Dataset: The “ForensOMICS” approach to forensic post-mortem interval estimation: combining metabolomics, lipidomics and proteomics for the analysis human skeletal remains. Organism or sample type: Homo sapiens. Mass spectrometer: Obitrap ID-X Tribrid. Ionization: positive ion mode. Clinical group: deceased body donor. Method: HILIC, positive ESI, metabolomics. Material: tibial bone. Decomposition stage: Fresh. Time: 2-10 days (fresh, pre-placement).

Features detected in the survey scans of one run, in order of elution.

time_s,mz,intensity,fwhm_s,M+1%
5,173.4619,2.0e5,3,-
11,800.5583,5.8e4,19,-
17,173.4610,1.9e5,5,-
20,173.4586,9.3e4,5,-
21,173.4610,2.6e5,4,-
27,612.4247,7.6e4,3,-
27,349.1823,5.4e4,6,-
27,598.4179,5.1e4,4,-
28,598.0838,5.5e4,7,-
31,173.4623,1.0e5,5,-
37,709.5130,7.6e4,16,-
38,372.2587,6.6e4,16,-
40,173.4623,1.4e5,3,-
41,708.5095,1.7e5,15,-
41,328.2320,1.3e5,16,-
41,524.7073,1.2e5,2,-
41,880.1112,1.2e5,11,-
41,817.6422,1.2e5,4,-
41,841.5209,1.0e5,2,-
41,284.2058,9.5e4,16,-
41,865.5944,9.5e4,3,-
41,416.2847,9.2e4,5,-
41,567.6944,7.9e4,2,-
41,555.8536,7.8e4,8,-
41,760.4610,7.3e4,3,-
41,761.5460,6.3e4,9,52
41,569.0675,6.3e4,4,-
41,460.3109,6.3e4,11,-
41,695.5082,6.2e4,4,-
41,585.4426,6.1e4,8,-
41,732.4587,6.0e4,6,-
41,492.3762,5.5e4,2,-
41,240.1797,5.5e4,11,-
41,683.4981,5.5e4,2,-
41,553.4852,5.2e4,5,-
41,784.0616,5.2e4,7,-
41,739.5335,5.2e4,8,103
41,430.2639,5.1e4,10,-
41,602.9424,5.1e4,6,-
41,629.4691,5.0e4,10,-
41,661.4853,4.9e4,7,-
41,805.4903,4.9e4,3,-
45,621.7684,9.8e4,20,-
45,797.9970,7.0e4,12,55
46,753.4690,1.4e5,6,-
49,173.4601,2.5e5,5,-
64,173.4593,1.4e5,9,-
64,519.0410,5.8e4,2,-
65,173.4618,1.4e5,3,-
71,636.7778,9.1e4,4,-
71,611.7201,5.3e4,7,-
71,261.1300,5.0e4,9,-
73,815.0744,5.4e4,4,-
73,173.4615,1.4e5,10,-
73,625.7269,5.4e4,3,-
80,467.3000,8.4e4,19,-
81,597.0448,5.4e4,9,-
83,173.4594,1.5e5,11,-
85,666.4202,5.5e4,15,-
89,173.4624,1.7e5,5,-
92,668.0723,1.3e5,4,34
92,539.7170,6.4e4,5,-
92,173.4591,2.6e5,2,-
92,841.5209,5.5e4,12,-
92,598.4182,5.4e4,6,-
96,393.2092,6.2e4,4,-
96,751.4080,4.0e5,6,-
96,792.6031,3.9e5,5,50
96,832.2382,2.6e5,5,78
96,753.4069,1.9e5,6,-
96,907.2572,1.6e5,5,82
96,737.5435,1.1e5,6,-
96,709.3780,9.4e4,6,-
96,750.5194,8.0e4,5,68
96,491.2906,6.1e4,3,-
97,906.2564,1.6e5,5,-
97,707.4919,7.9e4,5,-
97,983.2750,5.9e4,5,-
98,981.2762,9.6e4,6,-
98,607.7621,8.3e4,5,-
98,643.1484,7.7e4,3,-
98,868.7351,7.3e4,5,-
98,927.1874,6.9e4,2,-
98,737.4991,5.6e4,3,-
98,890.7781,5.5e4,5,-
98,437.2349,5.0e4,4,-
98,586.4366,3.2e5,6,-
98,736.5408,2.0e5,8,-
98,644.4898,1.9e5,4,-
98,808.6638,1.4e5,5,57
98,780.6316,1.0e5,5,-
98,631.4932,1.0e5,3,-
98,980.2754,9.0e4,5,-
98,594.5246,8.5e4,4,-
98,492.4251,7.9e4,2,-
98,783.6513,7.6e4,5,-
98,868.6436,6.9e4,3,120
98,624.1356,5.9e4,3,-
99,796.6256,9.5e4,5,-
99,706.4929,9.0e4,4,-
99,371.3152,8.4e4,4,-
99,898.1656,8.2e4,4,-
99,839.6263,8.2e4,3,72
99,701.4079,7.6e4,5,-
99,628.1928,6.5e4,5,-
99,762.5554,6.4e4,5,-
99,764.5695,5.8e4,5,-
100,638.5186,2.9e5,5,32
100,814.6597,2.4e5,5,-
100,566.4606,2.3e5,6,-
100,429.3716,2.2e5,2,-
100,478.4456,2.1e5,5,-
100,771.6367,1.5e5,4,-
100,508.4196,1.3e5,5,-
100,518.3676,1.2e5,4,-
100,478.4098,1.2e5,4,-
100,580.4770,1.1e5,4,-
100,638.5541,8.5e4,4,-
100,822.0699,8.5e4,14,-
100,658.4865,8.1e4,3,-
101,610.4870,2.9e5,5,-
101,594.4923,1.9e5,5,-
101,443.3872,8.9e4,6,-
101,475.2959,4.1e5,3,-
101,492.3223,4.0e5,3,-
101,858.6863,2.3e5,5,73
101,848.7657,1.9e5,4,-
101,846.7505,1.8e5,3,-
101,782.6471,1.8e5,6,-
101,491.4286,1.3e5,4,-
101,270.2783,1.0e5,3,-
101,219.1736,8.5e4,5,-
101,884.7655,7.4e4,4,-
102,522.4710,4.1e5,5,-
102,244.1898,4.1e5,5,-
102,337.1998,4.1e5,7,-
102,369.1244,4.1e5,2,-
102,573.4320,4.0e5,6,-
102,397.3283,4.0e5,3,-
102,534.3903,4.0e5,9,-
102,598.5141,4.0e5,7,-
102,771.5993,3.9e5,3,-
102,727.5332,3.8e5,3,72
102,888.6944,3.8e5,4,-
102,378.3573,3.7e5,6,-
102,507.2699,3.7e5,3,-
102,389.3620,3.7e5,3,-
102,516.3890,3.7e5,3,-
102,654.5137,3.7e5,5,27
102,523.3591,3.6e5,3,-
102,962.6953,3.5e5,3,93
102,894.7512,3.4e5,7,-
102,556.9052,3.4e5,7,-
102,580.5128,3.4e5,4,-
102,926.8114,3.2e5,2,-
102,705.4517,3.0e5,2,-
102,522.4349,2.9e5,5,-
102,777.5417,2.9e5,3,81
102,687.4843,2.8e5,5,-
102,652.4095,2.8e5,3,-
102,361.2210,2.8e5,3,-
102,835.5834,2.7e5,3,-
102,858.0978,2.6e5,2,-
102,932.7209,2.6e5,3,-
102,349.1825,2.6e5,3,-
102,679.4369,2.6e5,5,-
102,602.4663,2.6e5,6,-
102,512.3776,2.6e5,8,-
102,615.4798,2.5e5,3,-
102,691.4363,2.5e5,3,-
102,477.4133,2.4e5,4,-
102,631.4732,2.4e5,3,-
102,687.9315,2.4e5,4,-
102,466.3725,2.3e5,2,-
102,515.3899,2.3e5,2,-
102,422.3473,2.3e5,3,-
102,509.3815,2.3e5,3,-
102,265.2152,2.3e5,3,-
102,536.4868,2.2e5,5,-
102,726.6070,2.2e5,5,-
102,702.5122,2.1e5,2,-
102,284.2937,2.1e5,4,-
102,846.6471,2.0e5,6,-
102,406.3882,2.0e5,3,-
102,173.1318,2.0e5,4,-
102,731.5365,2.0e5,5,-
102,198.1845,2.0e5,5,-
102,301.2516,2.0e5,5,-
102,413.3233,1.9e5,5,-
102,506.4398,1.9e5,5,-
102,815.6631,1.8e5,5,-
102,553.7237,1.7e5,5,-
102,595.4946,1.7e5,5,-
102,542.4032,1.7e5,4,-
102,854.6292,1.6e5,3,-
102,731.9585,1.6e5,4,-
102,582.0351,1.6e5,3,-
102,305.1561,1.6e5,3,-
102,118.0858,1.5e5,5,-
102,457.3491,1.5e5,5,-
102,189.1115,1.3e5,5,-
103,149.0228,1.7e5,9,-
103,163.0747,8.3e4,3,-
103,672.4653,1.9e5,3,44
103,299.2568,8.2e4,3,-
104,686.4809,4.0e5,5,-
104,209.1529,3.2e5,4,-
104,661.4685,3.1e5,3,-
104,548.9077,2.7e5,7,-
104,632.4347,2.4e5,6,-
104,534.8922,1.9e5,9,-
104,646.4505,1.6e5,3,-
104,658.4484,1.6e5,4,-
104,364.3414,3.9e5,5,-
104,556.4034,3.5e5,5,-
104,340.2839,1.4e5,3,-
104,728.4918,1.3e5,5,-
104,633.4620,1.1e5,3,-
104,644.4325,1.1e5,3,-
104,323.2106,1.0e5,3,-
104,163.1476,1.0e5,3,-
105,352.3202,3.9e5,5,-
105,329.0040,2.4e5,6,-
105,155.0462,2.4e5,5,-
105,203.0908,1.8e5,4,-
105,316.2471,1.6e5,4,-
105,317.2080,4.0e5,5,-
105,151.0959,3.9e5,6,-
105,733.5427,2.8e5,6,-
105,385.2925,2.6e5,3,-
105,354.3359,2.4e5,6,-
105,330.2264,1.8e5,5,-
105,540.3305,1.7e5,3,-
105,408.3313,1.6e5,7,-
105,227.1270,1.2e5,3,-
106,776.4713,3.5e5,3,-
106,600.4303,3.3e5,8,99
106,277.1272,2.1e5,6,-
106,507.3668,1.7e5,6,-
106,400.3057,1.5e5,3,-
106,341.2660,1.2e5,3,-
107,644.4560,3.8e5,5,50
107,540.4092,3.3e5,5,-
107,496.3836,3.0e5,5,-
107,308.2786,2.9e5,5,-
107,322.2942,2.9e5,5,-
107,452.3574,2.8e5,4,-
107,494.8107,2.8e5,3,-
107,414.3208,2.7e5,6,-
107,730.5072,2.6e5,8,48
107,157.0490,2.6e5,3,-
107,421.3518,2.3e5,5,-
107,487.3597,2.3e5,6,-
107,356.2788,1.6e5,10,-
107,644.5088,1.5e5,3,-
107,688.4203,1.2e5,4,-
107,458.3470,4.1e5,4,-
107,444.3323,4.1e5,4,-
107,584.4350,4.1e5,5,-
107,584.3565,3.7e5,5,-
107,777.5674,3.0e5,3,-
107,351.3290,2.2e5,5,-
107,407.3359,2.1e5,4,-
107,415.3211,2.1e5,7,-
107,531.3854,2.0e5,4,-
107,473.3438,1.9e5,3,-
107,732.4460,1.8e5,6,-
107,865.6198,1.6e5,4,-
107,560.4147,1.5e5,5,-
107,489.3591,1.4e5,5,-
107,267.2309,1.3e5,6,-
107,283.1743,1.2e5,4,-
107,397.2945,1.2e5,4,-
107,357.2268,1.1e5,5,-
107,173.1529,1.1e5,3,-
108,307.2468,2.6e5,6,-
108,303.2308,2.2e5,7,-
108,688.9835,2.0e5,6,-
108,604.4040,1.1e5,3,-
108,533.7156,8.9e4,3,-
108,680.9862,3.7e5,7,-
108,628.4621,3.4e5,5,-
108,622.9445,3.0e5,6,-
108,291.2156,1.6e5,3,-
108,192.1376,1.4e5,5,-
108,326.3772,1.2e5,7,-
109,746.5246,4.0e5,3,72
109,354.2632,1.9e5,6,-
109,666.9709,1.8e5,5,-
109,352.3052,1.6e5,3,-
109,308.2210,1.5e5,6,-
109,281.2466,1.1e5,9,-
109,710.4950,4.1e5,5,61
109,768.5357,3.8e5,3,64
109,576.4091,3.7e5,3,54
109,642.4914,3.5e5,6,-
109,629.4660,3.5e5,3,-
109,480.2947,3.4e5,3,-
109,488.3576,3.2e5,6,-
109,760.5764,3.1e5,6,-
109,754.5205,3.1e5,3,-
109,274.2004,2.9e5,6,-
109,293.1949,2.8e5,5,-
109,312.2521,2.7e5,4,-
109,195.1373,2.6e5,5,-
109,672.4879,2.6e5,4,63
109,643.4950,2.5e5,5,-
109,607.4553,2.2e5,2,-
109,716.5145,2.2e5,3,-
109,585.4746,2.2e5,5,-
109,321.2411,2.2e5,9,-
109,333.2034,2.1e5,9,-
109,281.2101,2.1e5,4,-
109,105.4125,1.8e5,7,-
109,359.2192,1.8e5,5,-
109,105.4146,1.7e5,7,-
109,155.1062,1.6e5,8,-
109,358.2946,1.4e5,5,-
109,440.3578,1.3e5,4,-
110,716.5499,3.9e5,5,-
110,689.5195,3.0e5,7,-
110,620.4357,2.9e5,5,-
110,747.5636,2.8e5,3,-
110,791.0511,2.4e5,3,-
110,443.3039,2.4e5,8,-
110,100.5227,1.8e5,6,-
110,315.2522,1.7e5,5,-
110,100.5207,1.5e5,6,-
110,529.3304,1.3e5,5,-
111,416.2671,2.5e5,4,-
111,217.1614,1.8e5,6,-
111,256.1899,1.3e5,3,-
111,488.3236,1.1e5,4,-
111,475.3637,2.7e5,7,-
111,552.3482,1.9e5,7,-
112,595.4464,2.3e5,4,-
112,235.1895,1.8e5,4,-
112,337.3129,1.6e5,3,-
112,263.1997,1.2e5,4,-
112,259.2046,9.6e4,6,-
112,670.4158,2.2e5,5,-
112,687.4390,1.6e5,5,-
113,810.5555,2.7e5,8,-
113,543.3963,2.3e5,3,-
113,307.1892,1.8e5,7,-
113,102.2980,8.7e4,4,-
113,923.6943,3.7e5,3,-
113,484.8799,3.3e5,8,-
113,460.2930,3.1e5,5,-
113,370.2583,3.0e5,2,-
113,804.6026,2.7e5,6,-
113,664.4592,2.3e5,4,-
113,587.8664,2.3e5,4,-
113,625.4572,2.3e5,2,-
113,179.1172,2.2e5,5,-
113,854.5803,2.1e5,4,-
113,609.8793,2.1e5,3,-
113,848.6288,2.1e5,7,-
113,294.2135,2.0e5,13,-
113,812.5620,1.6e5,5,-
114,776.5707,3.0e5,6,-
114,318.2265,1.8e5,7,-
114,565.4091,1.8e5,3,-
114,332.2786,1.1e5,3,-
114,102.2998,9.2e4,4,-
114,595.3697,3.9e5,5,-
114,642.3841,2.0e5,5,-
114,273.1839,1.5e5,10,-
114,515.3918,1.2e5,9,-
115,301.2152,3.5e5,13,-
115,609.3783,2.9e5,3,-
116,207.1583,3.5e5,4,-
116,834.6113,3.4e5,5,-
116,504.3186,3.2e5,4,-
116,120.0879,1.2e5,3,-
116,120.0903,1.2e5,2,-
116,316.1930,4.0e5,7,-
116,480.3334,1.4e5,6,-
116,142.8587,1.4e5,3,-
116,124.9797,1.3e5,4,-
116,251.1996,1.1e5,9,-
116,325.2004,9.8e4,5,-
117,477.3570,4.1e5,4,82
117,661.4086,4.0e5,3,68
117,586.4318,3.7e5,3,-
117,629.4688,3.7e5,3,-
117,491.8097,3.6e5,4,-
117,564.4197,3.5e5,2,-
117,631.4478,3.2e5,5,-
117,344.2424,3.1e5,9,-
117,617.8843,3.0e5,5,-
117,148.3620,2.6e5,2,-
117,148.3589,2.6e5,2,-
117,153.8623,2.4e5,3,-
117,585.1071,2.2e5,2,-
117,626.1333,2.1e5,6,-
117,153.9909,2.0e5,2,-
117,513.8231,1.7e5,3,-
117,923.6357,2.7e5,5,-
117,314.2312,1.2e5,9,-
